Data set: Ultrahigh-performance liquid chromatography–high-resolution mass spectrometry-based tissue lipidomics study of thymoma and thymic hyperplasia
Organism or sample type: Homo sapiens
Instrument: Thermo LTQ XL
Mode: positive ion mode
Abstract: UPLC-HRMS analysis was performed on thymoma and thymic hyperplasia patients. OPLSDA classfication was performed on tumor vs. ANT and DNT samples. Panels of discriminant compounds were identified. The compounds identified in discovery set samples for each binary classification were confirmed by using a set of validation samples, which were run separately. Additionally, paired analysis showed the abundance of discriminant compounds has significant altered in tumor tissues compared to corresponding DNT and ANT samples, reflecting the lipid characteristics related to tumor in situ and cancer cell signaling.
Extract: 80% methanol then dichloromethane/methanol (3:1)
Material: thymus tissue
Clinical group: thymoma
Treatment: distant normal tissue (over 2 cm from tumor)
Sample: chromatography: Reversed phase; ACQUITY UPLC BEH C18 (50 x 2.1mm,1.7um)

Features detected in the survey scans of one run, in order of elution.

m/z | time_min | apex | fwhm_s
412.378 | 1.15 | 1.8e4 | 31
382.331 | 1.15 | 1.7e4 | 16
564.596 | 1.15 | 1.7e4 | 10
856.823 | 1.15 | 1.6e4 | 8
621.619 | 1.15 | 1.5e4 | 9
862.785 | 1.15 | 1.3e4 | 5
1047.732 | 1.15 | 1.1e4 | 6
549.409 | 1.15 | 1.0e4 | 14
356.316 | 1.15 | 9.4e3 | 31
366.231 | 1.16 | 6.6e4 | 17
912.795 | 1.16 | 4.4e4 | 8
918.744 | 1.16 | 4.1e4 | 7
574.534 | 1.16 | 3.9e4 | 6
133.097 | 1.16 | 2.8e4 | 8
200.110 | 1.16 | 2.8e4 | 11
106.049 | 1.16 | 2.4e4 | 7
937.753 | 1.16 | 2.3e4 | 4
813.498 | 1.16 | 1.8e4 | 11
288.287 | 1.16 | 1.7e4 | 11
273.494 | 1.16 | 1.7e4 | 19
442.388 | 1.16 | 1.7e4 | 7
902.766 | 1.16 | 1.5e4 | 8
470.373 | 1.16 | 1.5e4 | 9
1171.031 | 1.16 | 1.5e4 | 4
693.572 | 1.16 | 1.4e4 | 11
130.049 | 1.16 | 1.4e4 | 13
132.076 | 1.16 | 1.3e4 | 5
920.741 | 1.16 | 1.2e4 | 5
723.545 | 1.16 | 1.1e4 | 4
350.254 | 1.16 | 9.9e3 | 16
623.529 | 1.18 | 8.5e4 | 10
665.576 | 1.18 | 8.5e4 | 9
715.170 | 1.18 | 6.5e4 | 6
564.573 | 1.18 | 6.4e4 | 9
564.533 | 1.18 | 6.0e4 | 5
631.525 | 1.18 | 4.8e4 | 9
198.241 | 1.18 | 3.9e4 | 14
140.890 | 1.18 | 2.5e4 | 9
637.473 | 1.18 | 2.1e4 | 6
1005.685 | 1.18 | 1.8e4 | 7
